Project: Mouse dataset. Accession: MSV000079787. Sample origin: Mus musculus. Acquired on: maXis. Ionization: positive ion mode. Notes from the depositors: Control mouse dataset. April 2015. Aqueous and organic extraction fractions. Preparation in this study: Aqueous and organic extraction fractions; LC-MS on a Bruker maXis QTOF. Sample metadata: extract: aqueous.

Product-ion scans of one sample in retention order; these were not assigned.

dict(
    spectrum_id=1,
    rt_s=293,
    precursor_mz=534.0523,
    peakList=[
    (104.0521,31),
    (110.0714,100),
    (120.0798,41),
    (129.1008,62),
    (136.0757,28),
    (158.0922,35),
    (171.0788,25),
    (175.1226,30),
    (178.1313,53),
    (197.1269,39),
    (199.1794,29),
    (201.1185,26),
    (214.1561,33),
    (215.1234,27),
    (217.1364,27),
    (223.1526,71),
    (226.1176,25),
    (232.1429,24),
    (251.1495,33),
    (328.1849,36),
    (345.2260,26),
    (458.3053,44)
]
)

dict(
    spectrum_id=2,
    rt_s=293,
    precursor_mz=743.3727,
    peakList=[
    (127.0832,23),
    (129.1010,26),
    (136.0730,47),
    (159.0869,23),
    (175.1206,33),
    (177.0536,20),
    (185.1655,24),
    (187.1442,26),
    (200.1398,26),
    (201.1211,74),
    (213.1576,28),
    (229.1185,21),
    (242.1461,28),
    (314.6731,39),
    (315.1716,27),
    (345.1551,21),
    (449.2078,21),
    (487.2227,26),
    (611.3176,27),
    (628.3425,100),
    (741.3337,22),
    (743.3668,21)
]
)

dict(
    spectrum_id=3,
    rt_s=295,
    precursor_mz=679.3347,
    peakList=[
    (120.0792,55),
    (129.1028,34),
    (136.0759,45),
    (155.0813,49),
    (171.1094,23),
    (171.1483,51),
    (199.1425,30),
    (199.1764,34),
    (216.1348,23),
    (217.0806,25),
    (226.1155,24),
    (274.1507,23),
    (302.1484,41),
    (314.1704,33),
    (316.1720,23),
    (363.1814,23),
    (366.1443,31),
    (431.1844,23),
    (434.2286,24),
    (451.2011,100),
    (452.2052,44),
    (622.0234,44)
]
)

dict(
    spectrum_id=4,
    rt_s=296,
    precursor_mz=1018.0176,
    peakList=[
    (129.1009,47),
    (173.0927,58),
    (272.1613,41),
    (290.1678,100),
    (329.1788,58),
    (400.2176,39),
    (432.2018,41),
    (517.2957,75),
    (590.2751,57),
    (710.3392,47),
    (746.3531,85),
    (747.3613,53),
    (760.3773,43),
    (803.3827,43),
    (874.4166,50),
    (874.4509,53),
    (914.9553,46),
    (915.9881,48),
    (916.4586,41),
    (917.4422,40),
    (924.4648,44),
    (1018.0112,93)
]
)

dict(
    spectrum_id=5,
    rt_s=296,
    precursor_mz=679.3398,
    peakList=[
    (110.0695,28),
    (120.0792,100),
    (129.1019,39),
    (136.0756,30),
    (155.0819,40),
    (171.1487,61),
    (173.0894,24),
    (183.1132,30),
    (199.1404,27),
    (215.1388,24),
    (297.1283,31),
    (302.1463,45),
    (311.1698,24),
    (314.1758,24),
    (329.1729,23),
    (429.2041,29),
    (451.1982,66),
    (454.2061,24),
    (489.2280,28),
    (622.0290,47),
    (647.2966,25),
    (648.2910,24)
]
)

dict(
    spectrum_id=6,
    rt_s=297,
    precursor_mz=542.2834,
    peakList=[
    (110.0694,100),
    (120.0811,94),
    (129.1023,86),
    (130.0863,27),
    (136.0740,43),
    (147.0794,27),
    (158.0898,42),
    (169.1316,37),
    (175.1202,34),
    (177.1029,27),
    (187.1415,42),
    (201.1230,49),
    (215.1379,39),
    (217.1315,25),
    (228.1287,31),
    (229.1184,43),
    (230.1146,42),
    (252.1222,26),
    (267.0949,27),
    (278.1517,45),
    (286.1121,25),
    (491.0987,27)
]
)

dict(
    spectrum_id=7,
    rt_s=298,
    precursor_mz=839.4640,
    peakList=[
    (120.0804,65),
    (129.0993,41),
    (169.1317,55),
    (173.1257,31),
    (201.1225,100),
    (221.1286,50),
    (226.1192,31),
    (229.1178,79),
    (230.1218,25),
    (258.1431,28),
    (311.1724,51),
    (357.1974,32),
    (387.1854,39),
    (410.2357,30),
    (411.2419,26),
    (458.2641,30),
    (477.2807,26),
    (493.7752,52),
    (494.2846,49),
    (513.2808,28),
    (647.3647,27),
    (790.4396,31)
]
)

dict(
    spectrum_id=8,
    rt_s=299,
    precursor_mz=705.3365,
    peakList=[
    (101.0714,35),
    (120.0795,73),
    (129.1035,100),
    (136.0729,33),
    (141.0630,34),
    (155.0775,33),
    (159.0757,54),
    (171.1148,46),
    (173.1285,47),
    (187.0731,45),
    (187.1439,45),
    (189.0820,41),
    (203.1003,33),
    (215.1402,36),
    (217.0820,63),
    (226.1542,43),
    (265.1161,38),
    (270.1056,34),
    (276.1732,34),
    (330.1085,42),
    (331.1612,66),
    (341.2177,35)
]
)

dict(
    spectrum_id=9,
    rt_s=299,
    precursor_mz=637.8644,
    peakList=[
    (110.0699,22),
    (120.0801,37),
    (129.1010,45),
    (136.0750,20),
    (175.1205,36),
    (185.0972,14),
    (185.1628,18),
    (197.1288,21),
    (199.1791,69),
    (200.1420,18),
    (200.1824,15),
    (213.1553,14),
    (214.1560,15),
    (227.1025,16),
    (227.1742,100),
    (256.1340,18),
    (284.1354,17),
    (326.2402,19),
    (330.1677,14),
    (344.1814,25),
    (426.3177,18),
    (602.0282,15)
]
)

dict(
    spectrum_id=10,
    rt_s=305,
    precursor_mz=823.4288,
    peakList=[
    (171.1125,39),
    (181.0954,57),
    (199.1077,31),
    (201.1200,25),
    (214.1159,42),
    (243.1254,25),
    (280.1641,76),
    (295.1336,27),
    (298.1726,53),
    (313.1531,33),
    (366.2137,23),
    (377.1797,28),
    (394.2035,100),
    (412.2160,36),
    (417.2446,23),
    (493.2750,78),
    (494.2679,34),
    (511.2874,31),
    (519.2263,24),
    (610.3195,37),
    (611.3156,33),
    (652.2916,30)
]
)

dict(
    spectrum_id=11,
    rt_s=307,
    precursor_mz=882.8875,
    peakList=[
    (158.0450,21),
    (231.0599,18),
    (250.1199,19),
    (256.1651,14),
    (273.0698,21),
    (388.0970,92),
    (389.0982,19),
    (438.1809,14),
    (455.1832,12),
    (473.1878,38),
    (501.1819,90),
    (502.1858,20),
    (572.2178,100),
    (573.2203,36),
    (582.2382,15),
    (643.2515,76),
    (644.2550,24),
    (696.2737,15),
    (756.3358,28),
    (811.3049,27),
    (812.3095,19),
    (855.4016,16)
]
)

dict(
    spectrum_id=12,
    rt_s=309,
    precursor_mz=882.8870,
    peakList=[
    (158.0447,21),
    (203.0641,15),
    (231.0600,46),
    (250.1223,16),
    (256.1620,17),
    (273.0700,41),
    (361.1028,12),
    (388.0960,73),
    (389.1010,13),
    (473.1848,27),
    (474.1854,15),
    (501.1802,100),
    (502.1843,20),
    (572.2177,89),
    (573.2219,30),
    (582.2316,13),
    (643.2499,69),
    (644.2576,13),
    (696.2719,21),
    (756.3386,26),
    (811.3038,19),
    (855.4074,14)
]
)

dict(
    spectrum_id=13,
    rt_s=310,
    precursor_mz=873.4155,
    peakList=[
    (148.0001,24),
    (203.0629,16),
    (215.1399,41),
    (216.1415,23),
    (226.1095,16),
    (231.0593,17),
    (298.1375,20),
    (388.0927,87),
    (389.1043,15),
    (455.1757,20),
    (462.2701,26),
    (473.1804,27),
    (480.2813,30),
    (501.1786,100),
    (502.1822,26),
    (537.2404,15),
    (554.1981,15),
    (572.2195,97),
    (573.2191,45),
    (643.2477,85),
    (644.2483,23),
    (756.3388,37)
]
)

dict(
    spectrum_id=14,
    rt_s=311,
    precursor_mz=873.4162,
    peakList=[
    (126.0194,21),
    (157.1345,18),
    (215.1391,54),
    (226.1152,18),
    (273.0733,23),
    (337.2481,18),
    (355.2562,18),
    (356.1774,19),
    (388.0966,71),
    (389.0993,18),
    (473.1826,48),
    (480.2766,27),
    (501.1826,74),
    (554.2063,20),
    (572.2202,100),
    (573.2273,26),
    (614.2917,20),
    (637.3195,19),
    (643.2536,67),
    (644.2507,30),
    (703.3505,18),
    (756.3389,23)
]
)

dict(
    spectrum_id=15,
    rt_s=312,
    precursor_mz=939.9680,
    peakList=[
    (110.0759,29),
    (126.0209,31),
    (169.0971,27),
    (173.0907,100),
    (189.1244,39),
    (251.1575,33),
    (272.1597,34),
    (290.1679,94),
    (327.1632,33),
    (337.2531,31),
    (400.2198,32),
    (480.2733,50),
    (555.2395,38),
    (572.2433,49),
    (590.2609,28),
    (647.2917,31),
    (672.8272,28),
    (758.3965,30),
    (760.3644,34),
    (786.3881,28),
    (836.9288,31),
    (881.9321,28)
]
)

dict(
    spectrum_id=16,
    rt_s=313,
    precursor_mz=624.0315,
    peakList=[
    (393.9697,3),
    (475.9926,2),
    (477.9869,4),
    (540.0045,11),
    (558.0150,4),
    (622.0287,100),
    (624.0297,2)
]
)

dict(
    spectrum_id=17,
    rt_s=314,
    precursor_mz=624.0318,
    peakList=[
    (393.9702,3),
    (455.9856,2),
    (475.9912,3),
    (477.9880,4),
    (540.0045,11),
    (558.0155,4),
    (622.0287,100),
    (624.0300,3)
]
)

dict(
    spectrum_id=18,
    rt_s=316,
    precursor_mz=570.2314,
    peakList=[
    (120.0799,24),
    (129.1025,15),
    (152.1474,19),
    (177.1091,15),
    (185.1626,17),
    (201.1107,21),
    (227.1806,16),
    (249.1630,14),
    (331.2216,18),
    (336.2534,15),
    (372.1815,17),
    (399.1731,16),
    (516.1776,36),
    (517.1963,22),
    (534.1934,37),
    (535.2075,22),
    (536.1978,19),
    (536.2376,27),
    (552.2249,100),
    (553.2329,64),
    (554.2376,89),
    (555.2350,25)
]
)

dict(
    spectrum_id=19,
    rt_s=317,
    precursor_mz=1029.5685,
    peakList=[
    (126.0200,17),
    (335.2330,12),
    (337.2495,9),
    (338.2551,6),
    (353.2490,7),
    (355.2617,12),
    (371.2519,11),
    (450.2693,8),
    (460.2455,17),
    (462.2650,42),
    (463.2743,6),
    (478.2586,38),
    (479.2645,17),
    (480.2766,93),
    (481.2789,36),
    (482.2769,7),
    (496.2719,100),
    (497.2747,36),
    (498.2820,23),
    (514.2817,25),
    (515.2846,16),
    (516.2900,9)
]
)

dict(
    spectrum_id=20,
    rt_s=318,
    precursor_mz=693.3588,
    peakList=[
    (120.0813,28),
    (157.1336,28),
    (159.0925,51),
    (173.1279,28),
    (175.0867,46),
    (175.1171,33),
    (183.1515,25),
    (217.0970,29),
    (226.1555,27),
    (227.1768,30),
    (228.1310,34),
    (229.1183,33),
    (306.1592,47),
    (307.1612,28),
    (334.1506,100),
    (335.1525,39),
    (360.1667,25),
    (391.1625,26),
    (463.1939,76),
    (472.2265,25),
    (480.2749,29),
    (520.2642,29)
]
)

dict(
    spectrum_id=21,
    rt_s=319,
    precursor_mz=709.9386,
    peakList=[
    (111.0760,16),
    (120.0808,25),
    (129.1013,17),
    (167.0839,15),
    (186.1229,29),
    (212.1029,40),
    (214.1165,100),
    (215.1235,25),
    (226.1565,15),
    (242.1489,20),
    (244.1633,73),
    (258.1100,19),
    (325.1857,22),
    (357.1784,15),
    (357.2496,23),
    (412.2614,20),
    (425.2558,16),
    (462.2693,15),
    (524.2873,22),
    (546.8407,32),
    (604.3671,16),
    (623.3474,26)
]
)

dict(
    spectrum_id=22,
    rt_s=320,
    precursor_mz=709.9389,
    peakList=[
    (129.1016,27),
    (136.0754,19),
    (183.0766,18),
    (186.1219,40),
    (201.1243,22),
    (212.1031,68),
    (214.1182,100),
    (226.1542,19),
    (229.1401,18),
    (240.0989,24),
    (244.1644,75),
    (258.1072,27),
    (299.1705,19),
    (325.1859,33),
    (327.2037,18),
    (357.2509,20),
    (453.2415,29),
    (524.2779,39),
    (546.8369,43),
    (547.3369,28),
    (547.8502,19),
    (623.3490,21)
]
)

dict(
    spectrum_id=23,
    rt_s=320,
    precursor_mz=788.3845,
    peakList=[
    (101.0706,34),
    (110.0708,98),
    (129.1030,59),
    (136.0776,59),
    (167.1174,34),
    (175.1175,44),
    (212.1004,39),
    (213.0900,35),
    (274.1398,38),
    (371.1910,100),
    (372.1941,77),
    (462.2578,35),
    (463.2140,39),
    (480.2754,48),
    (500.2161,41),
    (554.2477,38),
    (596.2620,44),
    (659.8175,37),
    (683.0126,34),
    (724.3892,35),
    (786.3274,34),
    (786.8224,51)
]
)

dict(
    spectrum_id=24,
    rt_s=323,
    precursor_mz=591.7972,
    peakList=[
    (120.0808,30),
    (129.1055,21),
    (136.0756,26),
    (153.0669,16),
    (159.1112,11),
    (171.0769,14),
    (173.1306,17),
    (175.1188,11),
    (197.1310,11),
    (201.1246,15),
    (203.1165,11),
    (240.1370,11),
    (249.1217,13),
    (318.1116,11),
    (338.1522,11),
    (366.1242,11),
    (469.2773,14),
    (470.2917,10),
    (552.2242,100),
    (553.2299,17),
    (554.2434,65),
    (570.2393,30)
]
)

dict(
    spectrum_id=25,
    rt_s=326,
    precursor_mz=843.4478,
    peakList=[
    (129.1038,49),
    (130.0662,28),
    (136.0735,54),
    (159.0897,29),
    (175.1204,24),
    (187.1442,35),
    (201.1245,32),
    (214.1552,27),
    (226.1146,36),
    (239.1454,25),
    (245.1264,34),
    (260.1030,46),
    (284.1924,26),
    (332.1318,24),
    (373.1288,26),
    (383.1559,29),
    (485.3075,100),
    (486.3135,52),
    (500.3490,25),
    (750.3939,66),
    (750.9045,58),
    (840.8290,33)
]
)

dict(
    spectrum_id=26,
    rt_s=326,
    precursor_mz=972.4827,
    peakList=[
    (129.1002,11),
    (158.0432,12),
    (187.1080,13),
    (201.1204,8),
    (229.1563,9),
    (231.0584,11),
    (256.1641,12),
    (273.0654,12),
    (388.0969,37),
    (473.1876,25),
    (483.1761,11),
    (501.1783,66),
    (502.1881,16),
    (572.2200,82),
    (573.2240,27),
    (643.2533,100),
    (644.2538,25),
    (689.3068,9),
    (756.3406,47),
    (757.3457,15),
    (855.3970,24),
    (856.4009,9)
]
)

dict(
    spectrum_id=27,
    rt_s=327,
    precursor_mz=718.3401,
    peakList=[
    (104.0515,40),
    (120.0811,40),
    (129.1017,35),
    (136.0738,50),
    (147.0769,34),
    (155.0817,38),
    (197.1251,36),
    (199.0701,32),
    (201.1214,74),
    (215.1375,33),
    (216.1023,33),
    (217.1338,100),
    (229.1155,53),
    (244.0954,58),
    (251.1536,32),
    (261.0861,34),
    (279.1027,34),
    (327.1250,40),
    (342.1956,34),
    (385.1895,30),
    (440.2091,38),
    (571.2495,31)
]
)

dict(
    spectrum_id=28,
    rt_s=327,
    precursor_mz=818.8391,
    peakList=[
    (104.0549,60),
    (110.0706,51),
    (129.1025,100),
    (169.1333,47),
    (173.1269,46),
    (183.1455,42),
    (185.1300,47),
    (186.1193,52),
    (187.1423,80),
    (201.1205,45),
    (203.0632,42),
    (215.1385,70),
    (229.1187,58),
    (252.1311,41),
    (373.1886,59),
    (388.0983,66),
    (473.1874,43),
    (501.1818,72),
    (572.2162,56),
    (573.2151,40),
    (669.3985,48),
    (732.9390,47)
]
)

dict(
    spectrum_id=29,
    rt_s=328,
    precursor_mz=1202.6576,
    peakList=[
    (298.1779,23),
    (318.1794,37),
    (358.1578,22),
    (362.1681,24),
    (429.2722,100),
    (430.2712,27),
    (528.2695,17),
    (529.2728,27),
    (532.2748,23),
    (546.2930,17),
    (558.3064,22),
    (559.3181,17),
    (645.3521,32),
    (675.3320,49),
    (676.3358,20),
    (774.3969,96),
    (775.4056,61),
    (776.4064,17),
    (1053.5848,21),
    (1071.5654,21),
    (1072.5693,20),
    (1202.6542,39)
]
)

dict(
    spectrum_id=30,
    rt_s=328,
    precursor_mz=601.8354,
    peakList=[
    (105.0702,30),
    (120.0789,100),
    (121.0777,30),
    (129.1032,45),
    (136.0741,56),
    (143.1190,69),
    (169.0990,41),
    (171.1121,82),
    (173.1268,45),
    (181.0993,61),
    (199.1125,36),
    (201.1252,46),
    (219.1476,63),
    (229.1185,36),
    (234.1358,31),
    (243.1344,36),
    (247.1468,41),
    (270.1866,32),
    (310.1450,34),
    (318.1774,36),
    (358.1529,39),
    (362.1694,71)
]
)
